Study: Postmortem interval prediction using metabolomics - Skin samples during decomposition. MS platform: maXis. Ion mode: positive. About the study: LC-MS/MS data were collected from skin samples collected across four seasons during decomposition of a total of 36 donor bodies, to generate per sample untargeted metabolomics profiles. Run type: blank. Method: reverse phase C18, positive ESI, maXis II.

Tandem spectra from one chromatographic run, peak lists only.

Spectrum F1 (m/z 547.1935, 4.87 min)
228.9259:2 231.8466:2 233.0186:2 233.0789:18 234.0690:4 235.0736:2 252.9894:2 336.9219:2 337.1027:100 338.0282:2 338.0984:14 408.2594:2 461.1046:2 485.0052:2

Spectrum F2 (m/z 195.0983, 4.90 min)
87.0254:58 105.0284:62 113.9785:61 123.0367:100 135.0456:36 172.9717:56

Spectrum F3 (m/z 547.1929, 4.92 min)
133.9718:4 149.0529:2 233.0739:17 234.0822:3 235.1016:3 283.9286:3 304.8877:2 337.0257:9 337.1045:100 338.1084:17 340.1066:4 366.1414:2 491.0173:3 539.1956:3

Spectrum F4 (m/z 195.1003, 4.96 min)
170.9809:24 172.9625:19 182.1024:21 195.1001:100

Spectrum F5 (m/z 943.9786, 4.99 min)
91.0561:63 233.0101:74 273.1552:85 337.1062:49 338.1377:33 365.1217:100 420.7666:51 501.2651:50 547.9012:55 549.3012:57 562.7275:85 663.3676:38 736.0527:62 789.9486:57

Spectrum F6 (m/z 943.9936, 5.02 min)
285.0222:13 337.0945:12 364.9631:12 365.1447:14 407.1007:12 505.0968:14 663.3365:15 693.9153:14 707.4398:12 711.0383:17 758.9610:16 807.1886:14 896.1041:16 943.9858:100

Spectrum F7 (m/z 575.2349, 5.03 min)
227.1497:6 233.0795:10 234.0775:11 253.1061:7 261.0933:14 261.1100:17 262.1078:10 331.1719:5 337.1069:86 338.1173:14 365.0711:12 365.1383:100 366.1388:13 530.0631:6

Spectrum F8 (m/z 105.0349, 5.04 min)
104.0724:21 105.0316:100 105.0725:15

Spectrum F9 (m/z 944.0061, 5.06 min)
233.0264:11 233.0843:18 337.0122:11 337.1229:15 338.0577:16 350.9385:11 365.1404:14 436.1501:14 488.8057:16 575.0891:11 753.0403:12 789.9800:22 875.1113:18 944.0145:100

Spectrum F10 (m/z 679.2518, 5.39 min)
163.0812:1 337.1031:55 338.0555:2 338.1067:11 339.1093:2 363.2228:1 364.9787:2 365.0224:1 365.1349:100 366.1404:22 367.1449:6 569.2438:2 658.8820:2 677.2413:1

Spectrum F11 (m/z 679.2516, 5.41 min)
243.0992:2 331.2111:1 337.1022:61 338.1048:8 339.1194:2 364.8292:1 365.0451:4 365.1382:100 366.0660:2 366.1342:21 367.1382:5 367.1658:2 392.0968:1 635.2739:1

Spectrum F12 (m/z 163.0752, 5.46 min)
105.0191:22 105.0366:15 118.9520:10 122.0953:9 163.0715:100

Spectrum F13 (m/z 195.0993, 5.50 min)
102.8870:5 149.0951:15 173.1407:14 195.1022:100

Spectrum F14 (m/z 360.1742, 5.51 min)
105.0304:15 163.0741:100 164.0807:32 209.1286:7 216.9951:6 247.0890:16 322.2189:6 339.2401:8

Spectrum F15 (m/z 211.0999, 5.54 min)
105.0342:40 143.9998:11 149.0583:100 150.0678:18 151.0479:13 153.0718:8 168.9527:13

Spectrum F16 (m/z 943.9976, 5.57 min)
217.0509:27 328.9632:12 337.1067:21 345.9990:18 426.9435:21 478.8431:18 510.9253:10 600.9097:17 700.8776:17 725.3683:19 730.9009:13 881.9749:13 941.1362:12 943.9937:100

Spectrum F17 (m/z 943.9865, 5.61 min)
203.0628:80 271.1891:86 288.0309:100 367.0942:84 404.0526:88 406.9052:74 433.1389:82 462.0729:80 522.9907:70 586.0460:88 595.1343:80 665.1221:78 675.3207:80 891.0775:100

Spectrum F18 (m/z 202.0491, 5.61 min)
177.9591:13 178.9917:18 182.9582:22 202.0496:100

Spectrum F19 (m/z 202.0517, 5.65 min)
159.1375:33 178.9977:15 199.0478:20 202.0503:100

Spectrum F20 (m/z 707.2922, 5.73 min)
191.0627:5 196.2080:4 295.0541:7 337.0915:11 365.0382:4 365.0759:16 365.1366:100 366.1433:28 395.0680:6 396.0757:5 409.0547:10 460.4242:6 507.3445:5 705.2736:4

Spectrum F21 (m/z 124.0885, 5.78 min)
95.0878:15 113.9674:13 124.0887:100

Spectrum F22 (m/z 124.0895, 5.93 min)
123.0748:9 124.0351:13 124.0668:13 124.0893:100 124.1223:13

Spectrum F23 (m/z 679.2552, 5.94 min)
243.0990:1 336.2131:2 336.9653:2 337.1048:65 338.0612:3 338.1102:10 339.1076:2 365.0306:2 365.1350:100 366.0912:5 366.1335:16 367.1482:8 371.2137:2 550.2448:2

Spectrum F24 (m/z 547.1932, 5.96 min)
151.0517:4 233.0796:16 234.0860:4 258.9622:4 295.0198:4 303.1256:5 321.9018:3 321.9348:4 336.0056:3 337.1053:100 338.1045:24 365.1313:3 511.2140:5 523.1159:5

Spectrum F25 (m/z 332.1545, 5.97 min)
105.0341:6 149.0594:100 149.1480:2 150.0620:11 151.0666:7 151.1008:7 153.1177:7 194.9390:5 219.0529:6 225.8598:4 312.3421:3 315.1076:5 330.3366:11

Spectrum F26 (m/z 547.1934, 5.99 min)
164.9211:3 194.1207:4 212.9883:3 232.9214:3 233.0562:5 233.0842:17 274.8378:4 337.1032:100 338.0756:8 338.1123:30 339.1181:4 368.9071:4 491.0840:4 521.0339:3

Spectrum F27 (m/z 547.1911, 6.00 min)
217.0393:3 233.0841:16 316.0625:2 319.2195:2 319.9652:2 336.0136:2 336.9616:2 337.1053:100 338.0999:15 339.1027:4 357.2601:2 489.9880:2 527.0060:2 531.2016:2

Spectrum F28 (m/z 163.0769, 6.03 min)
81.0667:13 104.9798:11 105.0287:21 163.0779:100

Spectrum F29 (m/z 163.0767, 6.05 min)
105.0316:10 163.0754:100

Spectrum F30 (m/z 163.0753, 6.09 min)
105.0361:9 163.0750:100

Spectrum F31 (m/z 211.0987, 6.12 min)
104.9966:16 105.0291:27 106.0402:26 115.0998:11 137.0262:7 145.9975:26 149.0620:100 162.0043:5 169.0209:11 174.2192:8

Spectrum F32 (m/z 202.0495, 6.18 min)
152.1509:19 183.0747:21 198.7910:6 198.8933:10 199.1032:7 202.0468:100

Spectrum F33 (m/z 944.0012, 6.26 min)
198.0719:11 201.1054:8 289.1615:11 337.0935:7 348.1479:11 365.1610:10 435.1680:12 614.8450:8 629.0044:8 751.0500:9 824.3484:8 901.9741:9 941.3661:11 943.9924:100

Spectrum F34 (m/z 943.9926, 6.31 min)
125.0589:25 277.1051:18 289.1840:17 326.8668:21 328.2250:25 373.0780:17 429.8900:19 571.1168:18 629.1801:20 681.2312:24 786.1019:27 811.3605:22 905.0851:18 944.0049:100

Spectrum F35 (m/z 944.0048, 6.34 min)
183.1049:11 233.1299:10 337.1069:8 365.1237:14 384.9092:8 396.7130:7 532.3046:10 547.7059:11 604.3572:7 626.9401:6 633.7985:11 678.0289:9 941.6214:9 944.0022:100

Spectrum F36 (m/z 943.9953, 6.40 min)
203.0638:11 239.1164:15 337.0763:18 343.1905:26 406.2384:20 469.2466:24 506.2656:17 585.2107:15 630.8717:13 632.9087:7 659.3599:11 829.3737:7 904.8200:5 943.9867:100

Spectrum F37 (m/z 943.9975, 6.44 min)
145.0893:7 193.1155:20 224.1444:16 245.1177:13 268.1842:13 311.8697:22 336.9985:12 424.9376:15 427.1923:9 439.2771:20 631.1732:22 733.1854:14 900.7894:11 943.9960:100

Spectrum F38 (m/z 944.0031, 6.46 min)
312.1372:44 338.1042:95 370.8553:80 382.7918:43 385.1834:54 418.9514:75 419.0952:92 476.2219:100 507.2459:54 615.8401:43 655.0471:95 775.2892:52 940.3705:49

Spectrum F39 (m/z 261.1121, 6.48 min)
237.0443:4 261.1102:100

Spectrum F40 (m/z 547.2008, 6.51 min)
233.0504:10 233.0759:13 238.9964:4 264.2948:4 269.0013:2 302.7639:2 337.0275:10 337.1017:100 338.0495:2 338.1155:27 339.1079:6 371.1006:3 527.3856:4 537.0064:4

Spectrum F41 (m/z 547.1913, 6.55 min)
233.0627:6 234.0861:3 235.0831:4 313.2664:3 335.2645:4 337.1035:100 337.6817:4 338.1027:12 338.1300:11 350.8389:4 353.2147:3 385.1539:3 424.0116:3 462.9866:3

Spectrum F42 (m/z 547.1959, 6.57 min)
138.9984:3 231.0642:4 233.0842:20 320.8804:3 323.1905:3 336.9945:4 337.1039:100 338.0826:14 338.1120:29 342.9149:4 377.0947:3 475.9540:3 521.9954:3 545.3657:3

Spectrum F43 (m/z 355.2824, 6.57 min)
118.0818:19 203.0088:15 222.0539:25 289.1235:12 331.2900:16 332.3084:8 333.3179:15 353.2724:6 355.2798:100

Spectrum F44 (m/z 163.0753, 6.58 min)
105.0199:22 163.0744:100

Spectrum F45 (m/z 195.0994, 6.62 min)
178.0182:5 195.0992:100

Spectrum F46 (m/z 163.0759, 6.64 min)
105.0322:100 160.9418:11

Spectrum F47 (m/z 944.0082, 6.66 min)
129.0711:69 195.0839:69 213.1543:81 217.0429:76 274.8766:54 308.2192:51 337.1097:100 352.0478:76 365.1325:53 396.9792:53 628.0048:57 675.4381:53 883.0875:56 917.1311:54

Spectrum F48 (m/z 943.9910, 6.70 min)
109.0513:14 125.0939:18 245.0193:26 248.1224:13 281.0286:14 318.7738:15 365.2602:15 366.1523:12 522.0718:12 540.9414:13 543.0054:13 631.8242:15 863.5456:12 944.0010:100

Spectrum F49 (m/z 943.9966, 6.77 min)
233.0621:18 241.0488:19 257.0973:22 290.1093:13 336.9964:16 337.0576:17 337.1114:20 342.9398:12 357.2186:13 583.1275:13 881.6685:22 927.0486:24 941.6250:17 943.9944:100

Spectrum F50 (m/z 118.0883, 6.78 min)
117.0523:24 118.0677:13 118.0860:100

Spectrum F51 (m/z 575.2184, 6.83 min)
174.9578:11 233.0841:7 261.1126:33 331.9509:7 337.0606:7 337.1059:83 338.0834:9 338.1063:7 347.0262:6 365.1290:100 366.1196:9 366.1518:30 468.9450:7 532.8969:7

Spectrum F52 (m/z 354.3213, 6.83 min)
117.0703:56 127.1467:100 132.0912:63 230.1399:54 233.0858:91 239.0665:67 273.1197:67 289.1384:63 313.3043:65 331.2620:78 333.3146:52 348.1491:56 351.3124:60 354.3217:54

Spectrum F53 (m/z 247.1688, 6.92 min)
124.0861:100 247.1704:67

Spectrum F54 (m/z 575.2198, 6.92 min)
217.0859:10 233.0454:10 233.0858:14 261.1049:45 337.1054:85 338.1058:16 338.1233:12 365.0724:23 365.1001:26 365.1378:100 366.0984:14 366.1388:36 407.0637:10 553.0184:14

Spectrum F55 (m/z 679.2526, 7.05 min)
243.1080:1 335.7612:1 337.1017:38 338.0223:1 338.0580:2 338.1070:8 365.1351:100 365.1923:1 365.2464:1 365.3321:1 366.1404:15 367.1285:2 367.1532:3

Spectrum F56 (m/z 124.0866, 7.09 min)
97.0788:15 124.0868:100

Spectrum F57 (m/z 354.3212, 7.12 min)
99.0617:20 117.0699:24 147.0858:22 149.0632:20 255.1771:17 285.2568:20 295.2678:18 303.2708:17 313.2727:17 331.2612:22 331.3068:100 332.3048:32 338.3505:42 349.3032:18

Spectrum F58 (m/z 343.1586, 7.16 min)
105.0159:7 105.0363:19 163.0383:3 163.0763:100 164.0770:16 240.1386:4 298.2451:6 308.1488:5 337.0150:7

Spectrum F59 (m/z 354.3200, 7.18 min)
115.0464:29 163.0472:27 179.1555:30 203.1723:28 241.9612:30 243.1307:16 306.8844:16 313.2716:32 313.2995:69 314.2953:24 331.2963:100 332.3201:18 336.3266:22 352.8198:18

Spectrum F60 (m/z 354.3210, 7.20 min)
97.0154:67 105.0373:63 131.0728:36 168.0408:50 222.0592:30 230.1334:53 233.0801:51 313.9944:54 331.2141:30 331.2887:100 331.3056:85 332.3066:32 349.3195:47 352.2148:31

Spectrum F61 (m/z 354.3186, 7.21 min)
119.0539:61 162.9852:60 221.1141:52 222.0458:73 254.2701:64 279.2180:62 313.2840:69 313.8427:65 329.3105:81 331.2988:100 333.3147:52 338.3393:53 349.3083:68 352.2397:53

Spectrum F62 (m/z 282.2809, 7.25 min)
83.0876:44 84.9544:58 99.0497:48 111.1235:52 113.1354:52 114.0904:75 121.1019:52 135.1082:44 177.1670:39 179.1530:82 184.2141:44 248.2374:84 265.2054:59 265.2456:100

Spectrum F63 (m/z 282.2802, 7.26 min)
95.0865:15 111.1223:13 121.1041:16 128.1152:31 141.1698:20 163.1403:16 198.1819:21 198.2253:14 243.1730:14 247.2363:27 265.1284:15 265.2068:18 265.2482:21 282.2843:100

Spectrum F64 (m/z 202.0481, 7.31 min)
200.9558:19 200.9746:19 202.0053:16 202.0367:100

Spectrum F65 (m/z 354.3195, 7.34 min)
90.9809:19 121.1004:26 230.1342:21 231.2009:23 244.9692:18 245.2188:25 296.8968:17 303.2741:19 311.3001:21 313.0792:17 324.3439:14 331.2990:75 332.3031:19 354.3164:100

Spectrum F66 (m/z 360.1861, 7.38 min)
108.9930:2 162.8792:8 163.0767:100 163.1779:6 164.0707:9 164.0841:11 233.0805:10 300.9907:10 301.2197:12

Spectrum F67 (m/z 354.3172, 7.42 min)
189.1661:19 217.0475:21 222.0496:21 230.1200:19 241.0676:24 272.7019:21 297.1855:20 314.2634:22 317.1924:34 331.2910:94 332.1922:25 332.2746:32 332.3035:25 354.3152:100

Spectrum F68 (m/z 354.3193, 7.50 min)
95.0173:18 98.1028:13 131.0952:11 141.1026:13 189.1373:12 216.9023:16 217.0740:14 230.1350:15 313.2778:11 324.0078:13 331.3017:74 332.2888:15 332.3173:20 354.3196:100

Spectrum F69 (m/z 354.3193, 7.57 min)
100.0607:21 139.0738:12 147.0771:21 165.0981:8 178.0350:13 222.0485:22 235.8518:5 295.0414:10 313.2721:14 331.2419:26 331.2967:100 332.2983:37 333.2999:32 349.2866:19

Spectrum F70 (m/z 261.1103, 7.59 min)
123.9366:9 243.1069:4 249.9747:6 261.1077:100

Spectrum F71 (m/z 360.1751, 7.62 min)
105.0365:5 163.0733:100 164.0719:11 164.9293:15 319.2297:17 341.2788:15

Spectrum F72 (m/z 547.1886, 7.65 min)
101.9993:4 224.7845:7 233.0226:5 233.0799:23 234.0863:2 249.0862:3 265.0852:6 336.9962:7 337.1009:100 338.1010:12 339.1015:5 431.3702:7 490.8979:5 495.7684:4

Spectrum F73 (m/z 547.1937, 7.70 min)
137.1278:16 203.0617:8 209.0829:7 209.9585:8 233.0721:17 325.3479:4 337.0111:7 337.1019:100 338.0399:7 338.1222:32 395.9400:11 457.3557:3

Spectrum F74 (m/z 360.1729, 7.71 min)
126.0963:2 163.0725:100 164.0586:13 164.0844:26 245.0823:9 267.2727:10 302.2159:9 358.3434:9

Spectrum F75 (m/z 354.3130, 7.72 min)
87.0336:23 117.0659:22 131.0927:24 285.0627:18 295.1687:20 313.2527:21 313.2944:71 314.2752:19 331.2950:100 332.2766:20 332.3144:45 335.3403:25 341.2323:29 352.2234:36

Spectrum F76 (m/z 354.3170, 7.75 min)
99.0698:31 101.0491:25 105.0419:47 230.1469:22 254.1459:27 273.2210:33 285.2509:25 297.1871:29 313.2726:24 313.2953:51 331.2861:100 331.3188:42 332.3104:25 352.3560:46

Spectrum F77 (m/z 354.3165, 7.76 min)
103.0568:16 105.0321:19 113.0835:21 131.0934:16 132.0853:16 147.0805:17 149.1024:23 222.0441:17 313.2573:22 313.3008:31 331.2956:100 332.2935:25 352.1698:18 354.3163:66

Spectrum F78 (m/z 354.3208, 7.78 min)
93.0255:16 97.1046:24 99.0622:26 113.0773:18 117.0762:42 226.9517:20 301.2621:20 313.2849:29 331.1274:17 331.3002:100 332.2516:18 332.3170:41 338.3410:17 352.1889:22

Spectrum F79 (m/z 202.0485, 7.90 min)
120.9746:12 158.9619:8 178.9645:9 187.1023:11 202.0524:100

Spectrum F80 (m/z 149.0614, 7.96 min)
80.9477:8 95.9530:7 105.0281:9 149.0626:100

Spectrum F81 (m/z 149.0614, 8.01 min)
105.0008:13 105.0316:15 126.9592:12 130.0677:10 149.0618:100

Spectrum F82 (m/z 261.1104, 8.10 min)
90.2360:7 261.1097:100

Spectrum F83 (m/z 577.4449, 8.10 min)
109.1037:12 261.1131:28 267.1614:15 305.1613:12 337.0674:21 337.1093:100 338.1206:27 365.1021:22 365.1385:56 366.1391:34 377.2478:12 433.3246:12 538.9094:15 577.4459:75

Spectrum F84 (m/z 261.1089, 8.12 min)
260.2247:9 261.0949:72 261.1163:100 261.1930:10

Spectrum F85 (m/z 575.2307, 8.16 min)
255.1239:10 259.0714:11 261.1258:20 265.1402:11 274.8770:10 337.1037:60 355.2657:16 365.1366:100 366.1099:11 366.1434:27 375.1631:11 383.3193:16 411.3574:10 439.2466:11

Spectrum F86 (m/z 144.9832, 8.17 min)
121.9450:12 121.9666:33 122.0127:13 123.9648:12 144.9802:100

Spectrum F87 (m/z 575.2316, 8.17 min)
127.1063:14 233.0528:13 234.0828:10 261.1095:24 277.8298:10 337.1063:47 355.2600:9 365.0714:11 365.1336:100 366.1416:11 383.2847:11 384.3199:10 433.2885:13 449.2389:9

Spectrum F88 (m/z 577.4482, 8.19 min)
261.0852:22 261.1164:36 265.1520:12 267.0750:9 327.2530:10 337.0468:9 337.1080:92 355.2902:22 365.1413:53 366.1311:11 433.3394:10 508.1529:12 533.3134:10 577.4439:100

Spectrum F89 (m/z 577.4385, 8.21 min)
155.1225:7 167.0775:7 233.0699:10 239.2514:7 337.1025:64 338.0884:9 347.7727:8 355.2974:9 365.1380:41 366.1357:9 377.2661:9 383.3119:8 411.3393:7 577.4448:100

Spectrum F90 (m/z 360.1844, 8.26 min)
163.0721:100 171.9852:21 358.1977:22

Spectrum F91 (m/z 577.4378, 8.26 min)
233.0776:22 243.1048:18 261.1069:59 265.1319:26 337.1130:61 338.0883:36 338.1184:22 338.9899:20 365.0160:18 365.1306:85 366.1378:37 367.1325:18 433.2993:20 577.4445:100
